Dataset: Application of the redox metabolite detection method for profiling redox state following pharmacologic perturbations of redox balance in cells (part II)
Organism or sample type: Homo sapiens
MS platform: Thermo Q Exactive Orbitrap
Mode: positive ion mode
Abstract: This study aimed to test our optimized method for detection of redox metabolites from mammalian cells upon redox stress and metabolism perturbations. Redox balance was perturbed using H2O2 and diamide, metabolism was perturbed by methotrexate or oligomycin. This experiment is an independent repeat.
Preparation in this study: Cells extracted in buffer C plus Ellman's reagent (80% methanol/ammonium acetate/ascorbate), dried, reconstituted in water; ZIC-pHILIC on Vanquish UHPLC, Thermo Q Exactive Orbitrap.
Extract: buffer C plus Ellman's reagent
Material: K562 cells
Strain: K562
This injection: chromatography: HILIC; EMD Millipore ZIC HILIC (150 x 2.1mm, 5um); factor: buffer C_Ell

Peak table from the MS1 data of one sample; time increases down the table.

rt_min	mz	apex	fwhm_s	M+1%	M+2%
6.19	464.373	1.2e5	32	-	-
6.19	185.064	1.2e5	13	-	-
6.19	294.054	1.1e5	28	-	-
6.19	234.982	1.0e5	15	-	-
6.19	698.385	6.9e4	15	-	-
6.19	211.044	6.2e4	9	-	-
6.19	101.107	5.9e4	15	-	-
6.19	364.136	4.9e4	13	-	-
6.23	138.055	6.3e5	17	-	-
6.23	178.086	3.2e5	13	-	-
6.23	140.002	8.8e4	22	-	-
6.23	181.028	8.4e4	17	-	-
6.23	214.127	8.3e4	24	-	-
6.23	235.169	8.1e4	13	-	-
6.23	208.118	7.7e4	13	-	-
6.23	357.088	6.2e4	9	-	-
6.23	144.138	5.6e4	9	-	-
6.23	708.511	5.4e4	11	-	-
6.23	149.060	5.1e4	13	-	-
6.27	282.119	9.1e5	17	14	-
6.27	601.334	3.9e5	17	38	-
6.27	264.155	2.1e5	9	-	-
6.27	569.986	1.2e5	17	-	-
6.27	325.038	1.2e5	9	-	-
6.27	270.217	1.0e5	70	-	-
6.27	677.743	8.5e4	15	-	-
6.27	199.063	8.4e4	15	-	-
6.27	460.269	8.3e4	26	-	-
6.27	159.065	8.0e4	26	-	-
6.27	226.025	6.1e4	11	-	-
6.27	214.634	5.2e4	9	-	-
6.30	174.014	3.1e5	15	-	-
6.30	184.060	2.2e5	11	-	-
6.30	198.087	1.9e5	13	-	-
6.30	202.071	1.9e5	17	-	-
6.30	182.190	1.1e5	35	-	-
6.30	428.261	7.5e4	9	-	-
6.30	664.461	7.0e4	22	-	-
6.30	167.154	5.9e4	15	-	-
6.34	709.196	5.0e5	17	26	-
6.34	413.141	3.2e5	15	-	-
6.34	257.053	2.9e5	11	-	-
6.34	423.187	2.4e5	9	-	-
6.34	303.056	1.9e5	11	-	-
6.34	186.087	1.0e5	15	-	-
6.34	170.129	5.1e4	15	-	-
6.37	262.128	7.4e5	9	-	-
6.37	102.055	5.1e5	30	-	-
6.37	174.076	4.4e5	11	-	-
6.37	203.103	3.6e5	15	-	-
6.37	204.044	3.5e5	13	-	-
6.37	392.057	3.0e5	9	-	-
6.37	245.149	2.8e5	15	-	-
6.37	375.031	2.6e5	9	-	-
6.37	230.113	2.5e5	11	-	-
6.37	170.117	2.3e5	17	-	-
6.37	806.940	1.6e5	13	-	-
6.37	181.053	1.5e5	9	-	-
6.37	156.065	1.4e5	13	-	-
6.37	284.160	1.2e5	37	-	-
6.37	229.154	1.1e5	59	-	-
6.37	677.242	1.0e5	33	-	-
6.37	620.436	9.0e4	63	-	-
6.37	265.179	7.7e4	54	-	-
6.37	244.092	7.0e4	11	-	-
6.37	209.023	6.7e4	9	-	-
6.37	482.405	6.3e4	24	-	-
6.37	173.092	5.4e4	11	-	-
6.37	168.065	5.1e4	11	-	-
6.41	404.961	1.0e6	9	-	-
6.41	348.994	9.8e5	9	14	-
6.41	371.192	6.5e5	11	-	-
6.41	776.966	6.1e5	9	30	16
6.41	600.075	5.9e5	9	30	-
6.41	253.129	4.8e5	11	-	-
6.41	120.065	4.6e5	13	-	-
6.41	171.076	4.6e5	11	-	-
6.41	172.060	3.8e5	15	-	-
6.41	168.011	3.8e5	9	-	-
6.41	555.132	2.4e5	11	-	-
6.41	144.065	1.8e5	11	-	-
6.41	237.087	1.7e5	9	-	-
6.41	559.998	1.5e5	9	-	-
6.41	90.055	1.4e5	13	-	-
6.41	327.166	1.4e5	22	-	-
6.41	161.092	1.4e5	11	-	-
6.41	175.108	1.4e5	11	-	-
6.41	385.255	1.3e5	33	-	-
6.41	201.087	1.3e5	19	-	-
6.41	341.181	1.2e5	19	-	-
6.41	129.066	1.1e5	9	-	-
6.41	126.055	1.0e5	15	-	-
6.41	112.050	9.6e4	15	-	-
6.41	720.588	8.6e4	11	-	-
6.41	146.081	7.6e4	11	-	-
6.41	147.076	7.3e4	11	-	-
6.45	119.016	4.7e5	11	-	-
6.45	159.076	4.3e5	13	-	-
6.45	410.968	3.1e5	17	-	-
6.45	367.197	2.2e5	13	-	-
6.45	176.037	2.1e5	9	-	-
6.45	143.081	1.9e5	11	-	-
6.45	285.083	1.0e5	11	-	-
6.45	391.026	9.8e4	11	-	-
6.45	357.249	9.6e4	28	-	-
6.45	191.111	8.4e4	9	-	-
6.45	142.050	8.2e4	28	-	-
6.45	236.113	7.6e4	20	-	-
6.45	150.112	7.5e4	50	-	-
6.45	246.108	7.3e4	9	-	-
6.45	158.117	6.5e4	26	-	-
6.45	244.118	6.0e4	26	-	-
6.45	290.123	5.7e4	9	-	-
6.45	365.207	5.6e4	13	-	-
6.45	102.091	5.4e4	33	-	-
6.45	538.163	5.3e4	26	-	-
6.48	236.149	1.1e5	17	-	-
6.48	136.043	8.7e4	9	-	-
6.48	219.195	6.5e4	9	-	-
6.48	153.091	6.0e4	22	-	-
6.48	256.175	5.1e4	28	-	-
6.52	106.050	4.1e5	11	-	-
6.52	224.113	9.7e4	17	-	-
6.52	194.140	6.2e4	9	-	-
6.55	227.064	7.4e5	17	8	-
6.55	192.024	3.3e5	11	-	-
6.55	250.139	2.4e5	11	-	-
6.55	191.164	1.6e5	167	-	-
6.55	428.275	1.5e5	41	-	-
6.55	121.040	1.4e5	17	-	-
6.55	374.062	1.3e5	41	-	-
6.55	170.081	1.1e5	13	-	-
6.55	464.373	1.1e5	41	-	-
6.55	258.108	1.1e5	11	-	-
6.55	188.092	9.5e4	15	-	-
6.55	243.037	9.3e4	11	-	-
6.55	436.342	8.9e4	22	-	-
6.55	560.470	8.5e4	39	-	-
6.55	460.269	7.1e4	41	-	-
6.55	344.227	6.0e4	39	-	-
6.55	358.200	5.5e4	17	-	-
6.55	434.334	5.4e4	22	-	-
6.55	267.154	5.1e4	22	-	-
6.55	101.107	5.0e4	15	-	-
6.59	284.196	6.5e5	44	16	-
6.59	188.055	4.4e5	11	-	-
6.59	383.399	1.5e5	39	-	-
6.59	144.138	6.9e4	44	-	-
6.59	232.118	6.9e4	24	-	-
6.59	364.136	6.4e4	20	-	-
6.59	149.117	6.4e4	37	-	-
6.59	168.077	6.4e4	24	-	-
6.63	102.128	2.1e5	93	-	-
6.63	133.072	1.2e5	17	-	-
6.63	172.133	8.6e4	41	-	-
6.63	174.128	5.5e4	13	-	-
6.63	191.055	5.4e4	9	-	-
6.66	203.139	7.3e5	13	7	-
6.66	243.060	6.2e5	15	-	-
6.66	205.104	5.5e5	15	-	-
6.66	152.057	4.9e5	15	-	-
6.66	160.017	4.4e5	13	-	-
6.66	145.072	2.7e5	15	-	-
6.66	90.091	2.2e5	17	-	-
6.66	213.084	1.8e5	15	-	-
6.66	228.083	1.4e5	15	-	-
6.66	372.065	1.3e5	41	-	-
6.66	198.124	1.2e5	20	-	-
6.66	162.112	9.8e4	17	-	-
6.66	168.065	7.8e4	24	-	-
6.66	118.122	7.4e4	26	-	-
6.66	169.133	6.8e4	41	-	-
6.66	160.097	6.7e4	24	-	-
6.66	195.996	6.5e4	13	-	-
6.66	151.112	6.3e4	28	-	-
6.66	611.183	5.2e4	11	-	-
6.66	399.346	5.2e4	11	-	-
6.66	357.283	5.1e4	15	-	-
6.66	149.060	5.0e4	24	-	-
6.66	81.017	4.9e4	24	-	-
6.66	193.002	4.8e4	20	-	-
6.70	339.264	7.6e5	41	-	-
6.70	267.058	5.8e5	20	11	-
6.70	217.068	1.8e5	20	-	-
6.70	245.076	1.2e5	15	-	-
6.70	111.055	8.5e4	24	-	-
6.70	74.024	7.2e4	11	-	-
6.70	214.119	6.7e4	13	-	-
6.70	143.040	5.0e4	9	-	-
6.70	432.387	4.8e4	17	-	-
6.74	261.144	5.3e5	15	-	-
6.74	190.071	1.7e5	13	-	-
6.74	295.128	1.3e5	15	-	-
6.74	165.066	1.2e5	13	-	-
6.74	193.144	6.0e4	37	-	-
6.74	283.127	5.8e4	9	-	-
6.74	250.188	5.6e4	20	-	-
6.74	257.149	4.8e4	15	-	-
6.77	300.201	6.4e4	37	-	-
6.77	217.154	6.1e4	11	-	-
6.77	237.108	5.9e4	24	-	-
6.77	147.092	5.7e4	39	-	-
6.77	155.107	5.7e4	24	-	-
6.77	195.052	4.9e4	15	-	-
6.81	204.087	3.5e5	50	-	-
6.81	248.076	2.8e5	24	-	-
6.81	222.097	1.8e5	54	-	-
6.81	194.102	1.6e5	24	-	-
6.81	186.076	1.3e5	54	-	-
6.81	83.060	1.2e5	41	-	-
6.81	158.027	7.1e4	20	-	-
6.81	214.099	6.9e4	22	-	-
6.81	238.180	6.1e4	28	-	-
6.81	203.053	5.8e4	9	-	-
6.81	218.139	5.8e4	26	-	-
6.81	200.184	5.3e4	15	-	-
6.81	89.060	4.8e4	15	-	-
6.85	130.086	9.7e5	15	-	-
6.85	204.030	3.3e5	13	-	-
6.85	216.030	3.0e5	20	-	-
6.85	194.067	1.1e5	11	-	-
6.85	216.049	1.1e5	13	-	-
6.85	125.071	1.1e5	80	-	-
6.85	357.176	9.8e4	15	-	-
6.85	146.027	9.4e4	26	-	-
6.85	280.150	8.6e4	9	-	-
6.85	283.116	7.7e4	9	-	-
6.85	244.129	7.3e4	24	-	-
6.85	226.012	7.1e4	11	-	-
6.85	664.461	7.0e4	41	-	-
6.85	482.405	6.8e4	24	-	-
6.85	235.092	6.7e4	9	-	-
6.85	227.114	6.4e4	17	-	-
6.85	720.588	6.0e4	22	-	-
6.85	684.202	5.9e4	13	-	-
6.85	270.058	5.4e4	9	-	-
6.88	257.074	5.7e5	15	10	-
6.88	244.079	5.7e5	22	13	-
6.88	282.083	3.8e5	15	-	-
6.88	356.218	3.0e5	15	-	-
6.88	118.083	2.4e5	9	-	-
6.88	118.082	2.2e5	9	-	-
6.88	288.203	2.1e5	24	-	-
6.88	440.943	1.7e5	37	-	-
6.88	411.285	1.6e5	15	-	-
6.88	144.102	1.1e5	20	-	-
6.88	309.129	9.1e4	13	-	-
6.88	203.183	8.6e4	44	-	-
6.88	243.965	8.5e4	28	-	-
6.88	539.330	8.4e4	13	-	-
6.88	706.537	8.4e4	22	-	-
6.88	212.106	7.7e4	35	-	-
6.88	184.073	7.1e4	20	-	-
6.88	226.025	7.1e4	22	-	-
6.88	301.111	7.0e4	9	-	-
6.88	260.053	6.5e4	15	-	-
6.88	304.175	5.3e4	11	-	-
6.92	194.048	7.0e5	28	-	-
6.92	77.091	4.1e5	13	-	-
6.92	115.123	3.0e5	85	-	-
6.92	273.048	1.6e5	15	-	-
6.92	358.233	9.3e4	39	-	-
6.92	239.100	9.0e4	17	-	-
6.92	576.410	8.7e4	46	-	-
6.92	238.086	7.6e4	13	-	-
6.92	314.138	6.5e4	9	-	-
6.92	759.571	6.4e4	17	-	-
6.92	174.128	6.2e4	20	-	-
6.92	814.631	5.9e4	20	-	-
6.92	199.071	5.3e4	9	-	-
6.92	177.091	5.1e4	13	-	-
6.92	156.066	4.9e4	11	-	-
6.92	209.153	4.8e4	22	-	-
6.95	244.094	6.3e5	13	-	-
6.95	217.082	3.2e5	13	-	-
6.95	162.050	2.7e5	17	-	-
6.95	175.023	1.9e5	11	-	-
6.95	266.076	1.6e5	15	-	-
6.95	146.081	1.5e5	15	-	-
6.95	97.991	1.1e5	46	-	-
6.95	155.081	1.1e5	17	-	-
6.95	278.123	1.1e5	20	-	-
6.95	239.063	8.3e4	13	-	-
6.95	210.061	8.0e4	35	-	-
6.95	212.085	7.8e4	28	-	-
6.95	209.069	7.6e4	22	-	-
6.95	376.059	7.1e4	20	-	-
6.95	747.608	7.1e4	20	-	-
6.95	150.027	6.3e4	9	-	-
6.95	222.108	6.3e4	13	-	-
6.95	170.129	6.3e4	39	-	-
6.95	532.439	6.1e4	41	-	-
6.95	744.589	5.9e4	15	-	-
6.95	155.107	5.9e4	9	-	-
6.95	394.352	4.8e4	9	-	-
6.99	340.267	1.6e5	39	-	-
6.99	153.041	1.4e5	13	-	-
6.99	339.345	1.3e5	142	-	-
6.99	197.005	8.9e4	9	-	-
6.99	172.169	7.9e4	44	-	-
6.99	783.569	7.3e4	24	-	-
6.99	142.086	7.3e4	44	-	-
6.99	193.134	6.5e4	11	-	-
6.99	300.169	6.1e4	26	-	-
6.99	216.098	5.9e4	20	-	-
7.03	127.050	6.1e5	13	-	-
7.03	174.998	2.8e5	28	-	-
7.03	175.071	2.8e5	9	-	-
7.03	158.045	1.4e5	11	-	-
7.03	277.136	1.2e5	9	-	-
7.03	197.053	1.1e5	9	-	-
7.03	128.953	1.1e5	11	-	-
7.03	391.128	8.1e4	26	-	-
7.03	237.108	7.8e4	9	-	-
7.03	250.188	5.7e4	11	-	-
7.06	120.065	4.3e5	22	-	-
7.06	170.117	2.3e5	20	-	-
7.06	237.196	1.7e5	149	-	-
7.06	143.082	1.4e5	20	-	-
7.06	315.092	1.2e5	11	-	-
7.06	238.074	1.2e5	13	-	-
7.06	123.040	1.1e5	44	-	-
7.06	176.092	1.0e5	30	-	-
7.06	234.097	9.7e4	9	-	-
7.06	126.102	7.9e4	13	-	-
7.06	304.248	7.7e4	44	-	-
7.06	146.118	7.2e4	11	-	-
7.06	436.341	7.2e4	11	-	-
7.06	218.121	6.9e4	13	-	-
7.06	186.160	6.9e4	30	-	-
7.06	219.195	6.9e4	28	-	-
7.06	337.031	6.7e4	13	-	-
7.06	447.347	6.4e4	13	-	-
7.06	220.133	5.5e4	13	-	-
7.06	365.207	5.4e4	11	-	-
7.06	129.066	4.9e4	9	-	-
7.06	213.160	4.8e4	20	-	-
7.10	310.176	5.0e5	20	-	-
7.10	335.032	1.7e5	17	-	-
7.10	235.169	1.0e5	48	-	-
7.10	214.126	7.4e4	44	-	-
7.14	213.059	6.0e5	15	-	-
7.14	217.118	5.4e5	33	-	-
7.14	245.149	3.7e5	17	-	-
7.14	270.144	2.8e5	20	-	-
7.14	154.044	2.6e5	158	-	-
7.14	156.077	2.3e5	106	-	-
7.14	122.096	1.8e5	126	-	-
7.14	328.011	1.7e5	149	-	-
7.14	152.082	1.5e5	9	-	-
7.14	208.169	1.5e5	48	-	-
7.14	229.033	1.3e5	11	-	-
7.14	252.048	1.1e5	9	-	-
7.14	305.120	9.4e4	11	-	-
7.14	400.243	7.8e4	44	-	-
7.14	101.107	6.6e4	20	-	-
7.17	116.105	8.9e5	11	-	-
7.17	152.047	7.2e5	227	-	-
7.17	116.063	7.2e5	13	-	-
7.17	116.085	4.5e5	15	-	-
7.17	354.201	3.4e5	19	-	-
7.17	352.061	2.9e5	15	-	-
7.17	253.116	2.9e5	11	-	-
7.17	297.079	2.6e5	11	-	-
7.17	236.998	2.0e5	41	-	-
7.17	448.991	1.9e5	22	-	-
7.17	177.113	1.6e5	48	-	-
7.17	374.043	1.6e5	11	-	-
7.17	257.124	1.6e5	15	-	-
7.17	215.139	1.3e5	11	-	-
7.17	448.085	1.2e5	20	-	-
7.17	378.997	1.2e5	13	-	-
7.17	442.070	1.2e5	13	-	-
7.17	446.069	1.1e5	11	-	-
7.17	537.166	1.1e5	39	-	-
7.21	368.166	9.5e5	11	-	-
7.21	384.143	9.2e5	11	-	-
7.21	71.068	6.6e5	15	-	-
7.21	786.163	5.5e5	17	35	-
7.21	192.576	3.9e5	9	-	-
7.21	162.998	3.5e5	37	-	-
7.21	310.107	3.0e5	9	-	-
7.21	234.982	2.9e5	22	-	-
7.21	499.207	2.9e5	9	-	-
7.21	406.125	2.1e5	9	-	-
7.21	390.148	1.8e5	11	-	-
7.21	451.007	1.7e5	24	-	-
7.21	409.269	1.6e5	22	-	-
7.21	808.143	1.5e5	17	-	-
7.21	498.280	1.3e5	13	-	-
7.21	225.084	1.2e5	20	-	-
7.21	172.097	1.2e5	28	-	-
7.21	261.242	7.3e4	39	-	-
7.24	116.077	8.9e5	15	-	-
7.24	231.134	8.5e5	15	-	-
7.24	228.086	8.1e5	17	-	-
7.24	116.078	6.5e5	15	-	-
7.24	192.074	6.2e5	28	-	-
7.24	116.057	4.9e5	13	-	-
7.24	160.097	4.0e5	19	-	-
